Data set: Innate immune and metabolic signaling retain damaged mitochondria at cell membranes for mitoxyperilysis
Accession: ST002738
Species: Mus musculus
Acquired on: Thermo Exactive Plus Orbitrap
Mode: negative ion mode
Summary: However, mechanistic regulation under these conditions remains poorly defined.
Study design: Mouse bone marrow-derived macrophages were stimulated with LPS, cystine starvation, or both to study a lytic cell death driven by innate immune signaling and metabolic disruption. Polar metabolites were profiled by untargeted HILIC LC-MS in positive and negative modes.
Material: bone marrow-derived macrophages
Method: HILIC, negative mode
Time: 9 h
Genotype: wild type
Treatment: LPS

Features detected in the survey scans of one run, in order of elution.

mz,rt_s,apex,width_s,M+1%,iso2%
232.925,699,4.2e4,19,-,-
415.150,701,6.6e5,12,15,32
170.024,701,2.9e5,19,-,-
265.058,701,2.6e5,27,-,-
208.935,701,2.2e5,55,-,-
135.050,701,1.5e5,12,-,-
611.322,701,1.4e5,12,35,-
682.312,701,1.2e5,12,37,-
618.392,701,1.2e5,7,-,-
210.932,701,1.1e5,51,-,-
336.268,701,8.8e4,12,-,-
238.049,701,6.7e4,27,-,-
250.981,701,6.5e4,51,-,-
336.123,701,5.3e4,19,-,-
286.912,701,4.9e4,27,-,-
645.306,701,4.6e4,14,-,-
172.958,701,4.4e4,32,-,-
496.268,703,4.5e5,19,26,-
313.132,703,2.8e5,24,18,33
262.113,703,2.6e5,10,-,-
351.102,703,1.8e5,12,-,-
264.110,703,1.7e5,10,-,-
96.960,703,6.7e4,46,-,-
342.200,703,6.7e4,144,-,-
128.035,703,6.3e4,128,-,-
187.061,703,5.7e4,98,-,-
185.112,706,1.7e5,111,-,-
157.087,706,9.4e4,41,-,-
140.986,706,9.0e4,70,-,-
185.118,706,6.8e4,92,-,-
217.108,706,5.5e4,44,-,-
688.549,706,5.0e4,21,-,-
153.869,706,5.0e4,34,-,-
127.040,706,4.3e4,92,-,-
261.091,708,5.2e5,14,11,-
167.837,708,2.6e5,21,-,-
176.039,708,2.5e5,31,-,-
234.080,708,2.3e5,34,-,-
383.013,708,1.5e5,17,-,-
510.030,708,1.1e5,12,-,-
171.832,708,9.2e4,19,-,-
211.061,708,8.9e4,145,-,-
158.939,708,7.7e4,63,-,-
307.061,708,6.4e4,16,-,-
120.012,708,5.2e4,37,-,-
585.341,710,8.3e5,12,31,-
311.140,710,8.0e5,31,21,-
585.305,710,3.0e5,14,35,-
110.025,710,2.7e5,16,-,-
303.083,710,1.6e5,12,-,-
495.117,710,1.4e5,12,-,-
137.035,710,1.2e5,16,-,-
376.134,710,1.2e5,12,-,-
347.117,710,8.7e4,29,-,-
172.021,710,8.4e4,19,-,-
143.071,710,8.1e4,133,-,-
226.552,710,7.7e4,12,-,-
515.024,710,6.0e4,12,-,-
173.829,710,5.9e4,9,-,-
490.088,710,4.3e4,12,-,-
583.326,713,8.9e5,14,32,-
171.832,713,7.9e4,23,-,-
279.162,713,7.7e4,12,-,-
357.016,713,6.9e4,16,-,-
288.922,713,6.9e4,9,-,-
447.192,713,6.8e4,17,-,-
154.881,713,6.3e4,26,-,-
668.295,713,5.1e4,12,-,-
169.834,715,2.8e5,24,-,-
114.056,715,1.4e5,14,-,-
129.092,715,9.7e4,97,-,-
314.172,715,8.4e4,21,-,-
98.025,715,7.5e4,130,-,-
114.301,715,7.3e4,14,-,-
201.077,715,6.7e4,33,-,-
333.059,715,6.4e4,7,-,-
89.970,715,5.6e4,14,-,-
114.823,715,5.1e4,14,-,-
229.119,715,4.9e4,16,-,-
213.150,715,4.6e4,121,-,-
192.034,717,1.0e6,23,6,-
136.028,717,7.6e5,23,9,-
306.058,717,3.4e5,26,-,-
424.155,717,1.9e5,9,-,-
259.039,717,1.1e5,21,-,-
140.976,717,9.1e4,38,-,-
286.925,717,7.6e4,21,-,-
172.005,717,7.3e4,12,-,-
330.167,717,5.6e4,7,-,-
175.061,717,5.6e4,33,-,-
92.025,720,1.8e5,21,-,-
180.034,720,1.5e5,14,-,-
569.274,720,1.2e5,9,-,-
518.144,720,9.9e4,9,-,-
375.050,720,9.3e4,12,-,-
65.031,720,8.7e4,23,-,-
111.009,720,8.4e4,12,-,-
110.976,720,6.5e4,26,-,-
82.030,720,6.4e4,28,-,-
182.046,720,6.1e4,30,-,-
200.056,722,1.2e6,28,9,-
557.310,722,5.7e5,12,33,-
144.067,722,4.2e5,16,-,-
282.033,722,4.0e5,26,-,-
167.837,722,2.3e5,14,-,-
150.887,722,2.0e5,23,-,-
350.151,722,1.5e5,16,-,-
250.948,722,9.4e4,12,-,-
278.915,722,7.4e4,19,-,-
187.019,722,7.4e4,26,-,-
339.050,724,4.3e5,14,-,-
72.554,724,3.5e5,12,-,-
110.025,724,3.2e5,12,-,-
244.059,724,3.0e5,26,-,-
91.633,724,2.1e5,12,-,-
152.884,724,2.0e5,30,-,-
153.031,724,1.7e5,26,-,-
140.035,724,1.6e5,26,-,-
328.116,724,1.1e5,21,-,-
257.078,724,9.3e4,9,-,-
72.788,724,7.8e4,9,-,-
252.088,727,7.3e5,12,12,-
341.080,727,4.6e5,16,-,-
152.035,727,3.5e5,28,-,-
371.105,727,1.7e5,84,-,-
340.083,727,1.4e5,14,-,-
278.992,727,1.1e5,16,-,-
128.072,727,1.0e5,16,-,-
267.087,727,1.0e5,9,-,-
222.077,727,9.7e4,9,-,-
133.051,727,4.3e4,43,-,-
401.134,729,3.0e5,9,-,-
299.989,729,1.1e5,50,-,-
300.986,729,1.1e5,21,-,-
115.021,729,9.8e4,35,-,-
476.054,729,8.6e4,16,-,-
313.132,731,3.2e5,14,-,-
194.046,731,2.2e5,16,-,-
185.022,731,1.7e5,23,-,-
240.046,731,1.6e5,19,-,-
417.147,731,1.6e5,9,-,-
302.204,731,1.3e5,19,-,-
315.130,731,1.2e5,9,-,-
390.170,731,1.2e5,12,-,-
215.010,731,1.1e5,103,-,-
380.043,731,1.1e5,19,-,-
270.057,731,6.8e4,28,-,-
329.152,731,5.9e4,21,-,-
204.070,734,7.8e5,23,-,-
94.981,734,6.9e5,38,-,-
278.159,734,4.8e5,19,-,-
415.150,734,4.6e5,12,-,-
301.928,734,1.8e5,19,-,-
294.036,734,1.8e5,12,-,-
145.051,734,1.5e5,21,-,-
199.038,734,1.1e5,19,-,-
243.028,734,9.8e4,30,-,-
89.002,734,9.5e4,12,-,-
174.023,734,9.3e4,19,-,-
706.469,734,9.0e4,28,-,-
233.028,734,8.9e4,26,-,-
297.084,734,5.9e4,36,-,-
820.734,734,4.2e4,19,-,-
261.091,736,9.6e5,14,15,-
356.121,736,6.3e5,16,20,-
470.098,736,6.2e5,16,-,-
234.080,736,4.5e5,26,-,-
324.085,736,4.5e5,30,26,48
363.111,736,4.5e5,21,-,-
329.085,736,3.6e5,21,-,-
398.077,736,3.6e5,19,-,-
130.023,736,3.3e5,17,-,-
135.044,736,2.8e5,19,-,-
362.078,736,2.4e5,19,-,-
541.171,736,2.0e5,21,-,-
426.018,736,1.9e5,19,-,-
327.108,736,1.2e5,21,-,-
203.050,736,1.2e5,16,-,-
167.837,736,1.2e5,14,-,-
259.130,736,1.1e5,21,-,-
243.968,736,1.1e5,12,-,-
89.015,736,1.1e5,9,-,-
75.643,736,4.8e4,12,-,-
118.026,736,4.4e4,19,-,-
124.972,736,4.4e4,35,-,-
145.014,736,4.4e4,23,-,-
687.545,736,4.3e4,19,-,-
134.866,738,1.1e6,37,-,-
112.052,738,3.9e5,23,-,-
568.269,738,2.4e5,9,37,-
293.175,738,2.0e5,122,-,-
161.046,738,1.5e5,61,-,-
89.046,738,1.0e5,24,-,-
312.095,738,9.4e4,19,-,-
155.002,738,8.0e4,14,-,-
222.012,741,3.7e5,38,-,-
162.023,741,2.6e5,14,-,-
220.971,741,2.5e5,69,-,-
263.059,741,2.2e5,31,-,-
148.991,741,1.9e5,76,-,-
